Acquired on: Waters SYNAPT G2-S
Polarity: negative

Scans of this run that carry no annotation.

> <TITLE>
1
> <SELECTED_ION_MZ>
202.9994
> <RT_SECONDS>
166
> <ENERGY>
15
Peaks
123.044; I=10000
122.036; I=1124
124.047; I=954
202.999; I=454
$$$$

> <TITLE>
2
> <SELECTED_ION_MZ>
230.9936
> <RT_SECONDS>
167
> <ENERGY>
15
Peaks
151.039; I=10000
92.026; I=3306
136.015; I=2236
152.041; I=747
$$$$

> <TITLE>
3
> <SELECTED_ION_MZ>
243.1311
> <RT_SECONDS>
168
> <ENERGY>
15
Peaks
165.055; I=10000
122.036; I=2712
123.044; I=1461
166.060; I=1421
107.051; I=357
185.989; I=295
123.038; I=289
121.029; I=277
150.029; I=246
189.043; I=240
$$$$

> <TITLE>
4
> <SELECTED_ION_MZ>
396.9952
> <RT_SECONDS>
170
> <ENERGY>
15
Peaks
187.005; I=10000
107.049; I=3516
188.008; I=807
189.002; I=418
79.957; I=325
108.052; I=298
$$$$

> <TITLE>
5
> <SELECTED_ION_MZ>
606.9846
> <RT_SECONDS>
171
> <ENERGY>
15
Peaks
187.005; I=10000
396.995; I=2832
107.049; I=1127
188.008; I=667
398.992; I=464
189.001; I=460
397.998; I=342
79.957; I=329
189.008; I=208
$$$$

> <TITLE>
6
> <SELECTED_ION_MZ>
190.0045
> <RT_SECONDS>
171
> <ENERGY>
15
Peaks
107.050; I=10000
108.053; I=2008
109.054; I=1071
81.952; I=214
$$$$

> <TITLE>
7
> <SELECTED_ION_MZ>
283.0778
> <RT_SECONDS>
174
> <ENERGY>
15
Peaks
107.049; I=10000
108.052; I=826
85.029; I=594
113.025; I=325
99.009; I=292
87.008; I=211
$$$$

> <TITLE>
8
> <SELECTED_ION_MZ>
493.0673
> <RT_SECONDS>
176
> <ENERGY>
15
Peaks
319.186; I=10000
187.005; I=9536
107.050; I=2156
320.190; I=2057
188.008; I=818
113.023; I=605
275.198; I=570
493.066; I=467
189.000; I=462
79.957; I=420
85.029; I=352
273.181; I=346
175.024; I=219
$$$$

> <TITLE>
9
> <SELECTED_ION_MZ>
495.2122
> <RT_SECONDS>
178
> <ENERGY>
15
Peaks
319.186; I=10000
320.189; I=2201
495.212; I=1102
113.024; I=391
275.198; I=281
85.029; I=276
321.192; I=257
$$$$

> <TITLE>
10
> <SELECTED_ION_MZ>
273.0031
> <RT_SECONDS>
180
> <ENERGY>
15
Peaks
193.048; I=10000
149.023; I=908
149.059; I=872
194.053; I=872
121.028; I=785
195.061; I=594
138.030; I=403
123.046; I=316
109.028; I=311
135.042; I=253
151.041; I=241
141.091; I=216
$$$$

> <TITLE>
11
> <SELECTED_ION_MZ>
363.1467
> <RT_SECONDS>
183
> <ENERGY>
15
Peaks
267.132; I=10000
138.031; I=1816
99.008; I=1132
225.118; I=714
288.118; I=332
113.073; I=324
319.189; I=324
107.051; I=281
139.039; I=252
207.062; I=252
168.065; I=238
285.071; I=238
224.092; I=224
325.203; I=216
354.279; I=216
167.022; I=209
203.099; I=202
$$$$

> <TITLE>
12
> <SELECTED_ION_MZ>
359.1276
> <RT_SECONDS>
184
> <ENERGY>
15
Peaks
185.119; I=10000
185.114; I=8149
57.034; I=6943
129.019; I=5283
113.026; I=4087
183.106; I=3875
138.054; I=3381
163.020; I=3381
190.013; I=2959
162.023; I=2888
283.107; I=2888
217.087; I=2817
193.033; I=2607
189.045; I=2466
175.084; I=2395
223.096; I=2325
132.054; I=2113
186.118; I=2113
164.026; I=2043
185.166; I=2043
317.911; I=2043
167.030; I=1973
$$$$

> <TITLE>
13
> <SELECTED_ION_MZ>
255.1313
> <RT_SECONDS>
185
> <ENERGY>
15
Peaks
145.061; I=10000
127.050; I=6587
128.034; I=2002
109.040; I=1997
146.064; I=679
84.045; I=554
128.053; I=437
193.132; I=223
101.072; I=211
$$$$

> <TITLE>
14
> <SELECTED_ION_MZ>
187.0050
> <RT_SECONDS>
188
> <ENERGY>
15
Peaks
107.049; I=10000
108.053; I=1204
187.007; I=545
109.029; I=366
145.029; I=312
146.031; I=268
126.127; I=259
117.021; I=214
126.026; I=214
$$$$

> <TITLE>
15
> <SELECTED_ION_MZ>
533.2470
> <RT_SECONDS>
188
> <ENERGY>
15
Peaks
241.034; I=10000
333.055; I=8516
217.017; I=7456
155.048; I=7075
135.043; I=6924
317.136; I=6924
302.107; I=6616
331.003; I=6616
207.062; I=6460
224.018; I=6309
316.111; I=6001
277.068; I=5693
222.080; I=5537
141.057; I=5386
369.185; I=5386
401.131; I=5078
95.012; I=4768
487.050; I=4768
488.080; I=4768
221.075; I=4614
163.112; I=4460
190.026; I=4460
$$$$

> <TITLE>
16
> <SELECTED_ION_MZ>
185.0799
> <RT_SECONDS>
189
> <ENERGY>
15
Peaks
107.050; I=10000
123.080; I=4297
121.065; I=1398
141.089; I=1149
108.052; I=966
185.079; I=886
129.020; I=684
95.050; I=674
80.965; I=533
107.132; I=483
141.093; I=481
79.056; I=392
124.087; I=372
89.038; I=352
109.053; I=352
118.058; I=352
138.818; I=282
144.044; I=282
176.008; I=282
59.011; I=261
115.958; I=259
94.902; I=249
$$$$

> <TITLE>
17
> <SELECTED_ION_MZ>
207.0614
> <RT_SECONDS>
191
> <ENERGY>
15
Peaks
137.061; I=10000
148.047; I=7871
134.068; I=7021
104.059; I=6807
164.068; I=6597
147.042; I=4893
103.056; I=4468
119.049; I=3831
149.023; I=3596
138.031; I=3403
135.044; I=3354
163.077; I=3191
$$$$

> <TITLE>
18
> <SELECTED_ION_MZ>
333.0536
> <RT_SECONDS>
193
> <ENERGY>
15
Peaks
135.044; I=10000
243.879; I=7017
333.055; I=6733
277.006; I=6235
207.857; I=4753
216.956; I=4556
106.927; I=4456
159.028; I=4060
246.987; I=3862
147.028; I=3464
271.170; I=3367
80.058; I=3267
161.061; I=3267
137.020; I=3069
254.080; I=2971
167.108; I=2871
172.987; I=2673
267.136; I=2673
257.114; I=2573
225.870; I=2377
85.029; I=2278
204.042; I=2278
$$$$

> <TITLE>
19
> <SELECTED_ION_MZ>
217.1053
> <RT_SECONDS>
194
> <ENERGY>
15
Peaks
171.101; I=10000
172.106; I=5146
155.106; I=3611
217.106; I=2537
122.034; I=994
209.154; I=994
204.043; I=974
50.075; I=932
162.053; I=811
129.091; I=771
128.116; I=748
94.037; I=710
123.038; I=710
100.945; I=670
151.131; I=608
113.022; I=588
145.967; I=566
137.882; I=548
118.911; I=527
139.111; I=526
72.968; I=507
156.106; I=487
$$$$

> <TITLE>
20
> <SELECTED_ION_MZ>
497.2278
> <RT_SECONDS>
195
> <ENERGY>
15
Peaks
321.201; I=10000
322.204; I=2825
113.023; I=1587
85.029; I=989
69.967; I=946
310.106; I=881
497.229; I=831
287.123; I=826
322.211; I=812
323.210; I=663
137.060; I=641
428.829; I=565
255.156; I=511
114.029; I=500
210.077; I=489
320.186; I=489
216.100; I=478
385.016; I=478
87.010; I=435
148.027; I=424
251.110; I=424
278.219; I=413
$$$$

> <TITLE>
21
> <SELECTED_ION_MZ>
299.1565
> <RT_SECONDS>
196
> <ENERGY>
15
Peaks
219.064; I=10000
114.055; I=8315
201.054; I=7778
203.067; I=4260
218.088; I=3950
204.072; I=3704
106.848; I=3396
223.057; I=3271
219.098; I=3167
255.063; I=2964
202.060; I=2654
175.075; I=2407
186.056; I=2407
187.041; I=2407
191.071; I=2209
191.066; I=2173
136.077; I=2161
227.133; I=2098
114.025; I=1975
135.043; I=1914
219.051; I=1914
96.966; I=1852
$$$$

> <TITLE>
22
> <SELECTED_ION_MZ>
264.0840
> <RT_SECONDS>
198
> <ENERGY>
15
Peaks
161.022; I=10000
189.038; I=7280
147.043; I=4819
162.056; I=4429
190.046; I=3333
161.047; I=3274
123.045; I=2974
161.081; I=2922
117.034; I=2754
176.044; I=2563
220.092; I=2563
205.071; I=2484
135.045; I=2307
162.068; I=2300
122.033; I=2205
151.109; I=2102
127.048; I=2051
151.065; I=2051
160.039; I=2051
172.019; I=2000
148.047; I=1921
165.038; I=1897
$$$$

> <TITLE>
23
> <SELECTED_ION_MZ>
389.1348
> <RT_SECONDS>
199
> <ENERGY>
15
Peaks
321.150; I=10000
217.085; I=1886
322.151; I=1462
202.061; I=1387
215.069; I=967
85.029; I=886
113.023; I=831
185.118; I=446
157.012; I=428
75.008; I=409
149.045; I=378
348.778; I=372
304.149; I=291
266.851; I=279
303.141; I=260
381.799; I=248
174.064; I=229
200.854; I=229
323.811; I=223
138.059; I=211
173.056; I=211
323.040; I=205
$$$$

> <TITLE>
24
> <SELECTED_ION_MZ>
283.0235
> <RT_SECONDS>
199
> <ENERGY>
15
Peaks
203.069; I=10000
160.051; I=5054
188.046; I=3875
159.043; I=1721
204.072; I=1224
205.083; I=819
283.023; I=751
145.028; I=632
189.052; I=576
161.061; I=440
207.066; I=381
146.036; I=364
161.056; I=337
173.022; I=320
162.064; I=239
135.048; I=232
205.073; I=229
$$$$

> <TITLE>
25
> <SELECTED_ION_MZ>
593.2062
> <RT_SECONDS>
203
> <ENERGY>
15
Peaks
349.196; I=10000
525.220; I=1538
593.210; I=1360
350.198; I=1225
113.024; I=1068
417.186; I=864
175.022; I=554
526.224; I=391
551.669; I=356
363.160; I=344
359.012; I=303
341.964; I=292
377.078; I=286
547.205; I=245
351.199; I=222
392.093; I=222
283.933; I=210
406.098; I=210
349.953; I=204
387.110; I=204
$$$$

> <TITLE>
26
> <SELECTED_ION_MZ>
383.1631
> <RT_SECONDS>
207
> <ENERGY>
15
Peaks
161.060; I=10000
74.031; I=4050
383.163; I=3994
147.081; I=3191
203.982; I=2761
253.045; I=2700
243.877; I=2595
131.042; I=2515
145.029; I=2515
116.927; I=2393
273.101; I=2393
208.067; I=2271
154.948; I=2208
85.030; I=2191
219.094; I=2147
246.115; I=2086
266.050; I=2025
304.207; I=1963
179.034; I=1902
244.878; I=1902
274.258; I=1902
166.094; I=1841
$$$$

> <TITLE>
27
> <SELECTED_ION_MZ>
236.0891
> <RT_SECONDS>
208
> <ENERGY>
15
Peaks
162.067; I=10000
158.060; I=9565
149.905; I=6089
219.993; I=6089
110.036; I=4783
117.928; I=4131
122.033; I=3914
145.929; I=3914
233.079; I=3914
116.050; I=3479
76.874; I=3262
109.065; I=3262
151.916; I=3262
$$$$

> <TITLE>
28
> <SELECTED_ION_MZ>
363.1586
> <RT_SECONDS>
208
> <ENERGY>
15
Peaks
363.157; I=10000
153.090; I=3079
286.105; I=2673
147.083; I=2600
105.072; I=2418
165.025; I=2089
159.045; I=1801
187.130; I=1649
267.128; I=1503
287.087; I=1429
299.150; I=1390
114.952; I=1282
85.029; I=1246
191.071; I=1209
119.013; I=1099
157.010; I=1063
158.055; I=1063
204.064; I=1026
221.113; I=1026
113.021; I=880
179.107; I=880
213.123; I=880
$$$$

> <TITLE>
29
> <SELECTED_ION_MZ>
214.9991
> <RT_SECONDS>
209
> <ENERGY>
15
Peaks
135.044; I=10000
134.036; I=1304
136.047; I=1232
107.049; I=202
$$$$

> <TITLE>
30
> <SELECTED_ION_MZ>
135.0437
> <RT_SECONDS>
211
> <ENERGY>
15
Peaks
135.044; I=10000
106.045; I=768
111.082; I=505
106.041; I=318
$$$$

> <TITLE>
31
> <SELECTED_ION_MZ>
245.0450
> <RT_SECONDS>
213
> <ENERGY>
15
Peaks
124.006; I=10000
79.957; I=3433
229.100; I=1880
209.120; I=1252
130.040; I=1060
208.865; I=1060
106.981; I=981
210.855; I=964
79.960; I=947
180.063; I=819
230.057; I=771
121.027; I=747
217.034; I=723
226.063; I=723
94.983; I=602
182.120; I=554
106.036; I=547
219.058; I=530
165.050; I=477
114.920; I=458
172.052; I=458
147.042; I=434
$$$$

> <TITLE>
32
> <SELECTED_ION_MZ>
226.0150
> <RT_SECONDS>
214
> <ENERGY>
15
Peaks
131.037; I=10000
146.060; I=7153
226.015; I=1216
132.040; I=1091
147.063; I=903
79.957; I=266
$$$$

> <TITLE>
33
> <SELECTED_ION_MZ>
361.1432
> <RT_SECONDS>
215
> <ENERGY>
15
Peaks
361.141; I=10000
146.059; I=8262
226.017; I=7529
131.035; I=5786
185.116; I=4316
79.957; I=3901
187.132; I=3123
217.083; I=2893
274.010; I=2664
219.064; I=2524
154.959; I=2203
145.054; I=1929
269.913; I=1698
163.112; I=1606
125.096; I=1561
186.121; I=1515
235.095; I=1423
187.073; I=1240
119.052; I=1147
155.108; I=1102
167.106; I=1102
188.046; I=1102
$$$$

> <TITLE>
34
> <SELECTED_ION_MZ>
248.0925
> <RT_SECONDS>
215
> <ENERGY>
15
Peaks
248.091; I=10000
79.958; I=2280
108.020; I=1696
208.229; I=1404
167.050; I=1345
147.044; I=1287
148.048; I=1228
107.051; I=1111
134.078; I=1053
224.072; I=1053
202.063; I=936
123.082; I=877
135.047; I=877
$$$$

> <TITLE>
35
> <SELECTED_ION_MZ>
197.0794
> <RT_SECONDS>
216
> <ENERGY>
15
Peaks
153.091; I=10000
111.044; I=2554
135.081; I=1993
197.077; I=1233
197.082; I=1010
154.092; I=997
112.050; I=933
136.083; I=872
117.069; I=841
133.070; I=779
155.099; I=717
109.041; I=592
179.068; I=529
172.049; I=498
$$$$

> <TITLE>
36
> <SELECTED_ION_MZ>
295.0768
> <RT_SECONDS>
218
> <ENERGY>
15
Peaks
119.049; I=10000
205.084; I=2131
259.309; I=2015
167.053; I=1946
122.018; I=1923
226.014; I=1876
217.047; I=1598
202.060; I=1437
146.059; I=1228
120.054; I=1205
219.103; I=996
99.006; I=973
149.042; I=903
173.061; I=903
218.095; I=811
201.090; I=788
168.053; I=742
148.064; I=695
79.956; I=672
108.042; I=649
215.070; I=649
231.063; I=649
$$$$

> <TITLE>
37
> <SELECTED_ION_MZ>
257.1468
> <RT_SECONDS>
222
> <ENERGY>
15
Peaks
195.148; I=10000
128.107; I=9736
127.050; I=5513
145.061; I=5366
109.041; I=2566
257.146; I=1759
128.034; I=1339
196.149; I=1285
213.159; I=840
142.123; I=831
239.136; I=782
82.028; I=547
128.052; I=512
213.055; I=508
146.063; I=438
99.056; I=410
129.111; I=410
60.951; I=362
74.024; I=362
180.071; I=352
236.951; I=352
194.180; I=332
$$$$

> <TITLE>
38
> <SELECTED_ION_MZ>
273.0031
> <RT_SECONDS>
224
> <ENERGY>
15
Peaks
193.048; I=10000
207.062; I=3828
194.049; I=3508
134.035; I=1493
229.087; I=1493
161.021; I=1436
132.020; I=1431
193.085; I=1289
133.027; I=1263
173.057; I=1201
185.058; I=1171
207.070; I=1103
121.029; I=1025
229.143; I=995
213.052; I=966
169.064; I=908
204.099; I=849
100.003; I=820
120.045; I=790
227.020; I=761
180.022; I=732
133.032; I=715
$$$$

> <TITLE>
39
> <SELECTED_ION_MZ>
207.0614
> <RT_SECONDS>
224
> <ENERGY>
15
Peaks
122.059; I=10000
179.067; I=5747
145.930; I=4893
159.042; I=4255
163.993; I=4255
$$$$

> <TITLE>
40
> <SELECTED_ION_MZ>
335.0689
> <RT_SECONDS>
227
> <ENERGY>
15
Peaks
137.059; I=10000
159.030; I=6914
335.068; I=6152
177.052; I=4038
253.948; I=3413
136.054; I=3284
269.146; I=3025
323.677; I=2722
135.043; I=2634
131.150; I=2375
85.029; I=2290
150.068; I=2290
225.864; I=2074
124.041; I=1771
292.095; I=1729
207.098; I=1555
130.086; I=1426
213.957; I=1426
318.062; I=1382
318.075; I=1329
71.016; I=1296
225.109; I=1296
$$$$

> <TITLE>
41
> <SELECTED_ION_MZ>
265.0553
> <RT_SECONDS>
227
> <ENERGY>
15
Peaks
114.056; I=10000
207.064; I=9590
247.049; I=8774
219.061; I=7754
140.108; I=7139
195.076; I=6733
170.062; I=5508
197.065; I=4897
175.072; I=4695
170.054; I=4285
99.996; I=4250
154.061; I=3877
119.047; I=3674
221.010; I=3674
145.061; I=3469
221.955; I=3264
133.906; I=3062
205.041; I=2856
$$$$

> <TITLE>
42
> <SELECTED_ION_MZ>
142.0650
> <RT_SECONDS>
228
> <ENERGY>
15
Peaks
142.064; I=10000
71.326; I=6816
118.038; I=4546
$$$$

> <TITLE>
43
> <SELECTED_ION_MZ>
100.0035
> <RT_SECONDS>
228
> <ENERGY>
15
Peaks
58.967; I=10000
$$$$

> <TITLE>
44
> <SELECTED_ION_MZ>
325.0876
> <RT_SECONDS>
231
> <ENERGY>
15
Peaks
134.037; I=10000
149.060; I=2666
135.040; I=1187
150.063; I=773
113.024; I=437
85.028; I=341
87.009; I=331
71.012; I=239
115.002; I=206
$$$$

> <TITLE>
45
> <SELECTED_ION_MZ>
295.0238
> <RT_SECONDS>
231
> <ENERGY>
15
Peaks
169.064; I=10000
171.080; I=9824
215.069; I=4932
170.070; I=2893
172.084; I=1403
143.050; I=1251
216.072; I=739
156.057; I=638
295.025; I=511
$$$$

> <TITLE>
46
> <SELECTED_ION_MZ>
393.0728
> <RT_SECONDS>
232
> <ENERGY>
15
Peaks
134.036; I=10000
113.024; I=4788
149.057; I=2505
352.172; I=1477
169.064; I=1163
350.128; I=1163
314.133; I=1096
272.000; I=1074
349.090; I=984
295.047; I=962
315.079; I=962
95.015; I=940
99.008; I=917
157.014; I=873
217.080; I=873
145.028; I=806
325.986; I=760
196.896; I=739
325.087; I=739
149.034; I=716
175.027; I=693
135.044; I=683
$$$$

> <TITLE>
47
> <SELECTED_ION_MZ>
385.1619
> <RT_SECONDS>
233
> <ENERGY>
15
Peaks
385.162; I=10000
169.065; I=6797
96.960; I=4148
170.932; I=1782
193.032; I=702
225.865; I=692
273.017; I=673
209.040; I=591
274.017; I=582
79.960; I=554
285.833; I=545
133.070; I=536
326.080; I=508
226.880; I=464
209.119; I=434
211.131; I=425
171.075; I=415
209.076; I=406
185.061; I=351
235.205; I=351
207.026; I=341
207.859; I=341
$$$$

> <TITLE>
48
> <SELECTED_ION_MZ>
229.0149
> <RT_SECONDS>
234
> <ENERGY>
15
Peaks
134.036; I=10000
149.060; I=4075
135.039; I=1404
106.041; I=302
229.019; I=225
205.963; I=219
150.061; I=211
186.059; I=208
$$$$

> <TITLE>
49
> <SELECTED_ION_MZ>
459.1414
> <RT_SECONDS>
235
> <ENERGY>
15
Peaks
283.114; I=10000
239.126; I=8813
113.023; I=3562
284.116; I=1687
240.127; I=1549
193.036; I=1505
175.024; I=1321
129.018; I=1104
245.799; I=1104
195.136; I=803
139.074; I=769
103.001; I=736
393.209; I=736
170.066; I=685
238.113; I=685
137.096; I=669
257.070; I=652
101.023; I=619
251.072; I=619
149.060; I=602
285.166; I=585
295.026; I=585
$$$$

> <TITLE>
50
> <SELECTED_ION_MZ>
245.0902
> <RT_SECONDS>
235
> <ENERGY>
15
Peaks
210.977; I=10000
101.925; I=9346
148.040; I=7393
136.932; I=6523
194.069; I=5869
179.070; I=5654
110.991; I=5435
134.061; I=5435
205.053; I=5435
123.084; I=5000
145.029; I=4783
132.990; I=4565
215.051; I=4565
86.977; I=4348
156.145; I=4348
167.138; I=4348
201.088; I=4348
167.070; I=3914
149.038; I=3696
138.986; I=3479
125.096; I=3262
164.042; I=3262
$$$$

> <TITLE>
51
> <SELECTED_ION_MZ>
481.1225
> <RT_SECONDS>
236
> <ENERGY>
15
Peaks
305.095; I=10000
261.106; I=4495
147.044; I=1968
306.099; I=1814
143.107; I=1532
306.130; I=1129
203.065; I=1097
145.067; I=1088
226.059; I=826
262.112; I=765
112.012; I=746
349.150; I=726
415.189; I=706
150.061; I=685
164.041; I=685
145.026; I=605
306.079; I=605
133.015; I=584
134.035; I=584
344.039; I=584
347.058; I=584
367.012; I=584
$$$$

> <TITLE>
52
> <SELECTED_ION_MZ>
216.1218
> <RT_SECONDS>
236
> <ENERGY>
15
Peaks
137.061; I=10000
169.064; I=8467
171.081; I=7852
122.036; I=3892
137.057; I=2651
135.043; I=2185
156.054; I=2047
176.046; I=1980
202.064; I=1775
170.884; I=1570
137.019; I=1366
105.072; I=1298
131.051; I=1298
138.061; I=1298
175.041; I=1229
173.060; I=1161
$$$$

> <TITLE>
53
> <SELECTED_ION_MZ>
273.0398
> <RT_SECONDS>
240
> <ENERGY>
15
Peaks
193.085; I=10000
178.062; I=4971
137.060; I=2122
149.023; I=1222
194.089; I=1010
135.044; I=959
160.075; I=836
121.030; I=734
179.065; I=461
273.040; I=433
122.035; I=392
164.047; I=333
195.066; I=314
136.048; I=255
150.026; I=253
103.057; I=251
136.052; I=224
$$$$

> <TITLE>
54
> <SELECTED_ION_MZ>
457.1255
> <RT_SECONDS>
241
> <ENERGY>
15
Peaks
239.126; I=10000
113.024; I=6006
85.028; I=5166
283.114; I=3550
240.131; I=2502
237.109; I=2150
95.013; I=1969
175.022; I=1733
195.137; I=1337
284.119; I=1138
71.012; I=1066
217.014; I=1000
281.099; I=795
217.020; I=752
282.111; I=740
322.809; I=740
171.076; I=687
240.136; I=659
123.081; I=632
188.001; I=632
265.106; I=632
285.124; I=632
$$$$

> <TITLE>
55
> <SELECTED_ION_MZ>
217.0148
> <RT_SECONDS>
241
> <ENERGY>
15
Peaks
137.060; I=10000
122.037; I=2485
138.063; I=1075
217.015; I=628
93.035; I=210
$$$$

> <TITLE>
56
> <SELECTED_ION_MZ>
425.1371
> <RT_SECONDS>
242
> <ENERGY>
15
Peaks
205.121; I=10000
425.136; I=7383
204.113; I=4519
249.110; I=2732
113.024; I=2004
248.103; I=1971
135.044; I=1880
206.124; I=1558
190.098; I=1168
175.024; I=1016
363.134; I=795
85.028; I=728
136.054; I=629
99.008; I=546
137.060; I=495
107.050; I=440
122.038; I=432
407.122; I=389
140.135; I=369
319.952; I=364
114.027; I=344
203.110; I=338
$$$$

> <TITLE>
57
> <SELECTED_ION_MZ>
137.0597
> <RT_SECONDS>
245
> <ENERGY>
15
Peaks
122.038; I=10000
101.519; I=8638
$$$$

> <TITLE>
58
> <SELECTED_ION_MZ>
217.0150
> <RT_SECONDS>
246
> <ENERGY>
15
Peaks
137.060; I=10000
122.037; I=817
123.039; I=583
174.004; I=525
184.069; I=423
190.023; I=423
70.992; I=379
213.152; I=336
193.083; I=305
161.050; I=292
93.059; I=248
94.981; I=233
190.047; I=233
94.934; I=219
98.979; I=219
118.030; I=219
164.058; I=219
176.067; I=219
203.034; I=219
172.205; I=204
$$$$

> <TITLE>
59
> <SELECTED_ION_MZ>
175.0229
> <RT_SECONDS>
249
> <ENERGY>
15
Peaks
118.964; I=10000
86.974; I=7646
102.970; I=6470
95.014; I=5586
$$$$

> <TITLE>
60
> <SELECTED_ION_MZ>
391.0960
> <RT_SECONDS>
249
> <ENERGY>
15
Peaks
265.038; I=10000
349.193; I=6470
261.149; I=4968
303.911; I=4500
188.132; I=4314
306.833; I=3938
351.020; I=3657
133.030; I=3562
239.100; I=3562
170.986; I=3188
255.125; I=3188
141.005; I=2908
297.093; I=2908
204.981; I=2720
303.065; I=2720
121.030; I=2625
343.965; I=2625
84.012; I=2438
229.084; I=2438
315.323; I=2438
152.893; I=2344
152.035; I=2250
$$$$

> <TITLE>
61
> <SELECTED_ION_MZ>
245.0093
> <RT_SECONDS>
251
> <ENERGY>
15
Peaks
165.054; I=10000
92.026; I=2336
93.034; I=2172
137.023; I=2046
166.060; I=740
166.055; I=605
94.038; I=234
$$$$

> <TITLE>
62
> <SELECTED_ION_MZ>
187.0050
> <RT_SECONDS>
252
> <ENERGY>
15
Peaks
107.050; I=10000
101.060; I=7749
109.029; I=6221
107.978; I=4646
160.888; I=4221
51.996; I=3333
$$$$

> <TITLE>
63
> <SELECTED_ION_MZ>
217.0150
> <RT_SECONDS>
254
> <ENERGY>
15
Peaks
137.060; I=10000
122.035; I=1832
123.040; I=1279
138.065; I=1190
138.059; I=660
134.035; I=371
169.182; I=306
75.984; I=267
199.843; I=260
179.783; I=241
201.054; I=241
175.075; I=222
145.984; I=204
$$$$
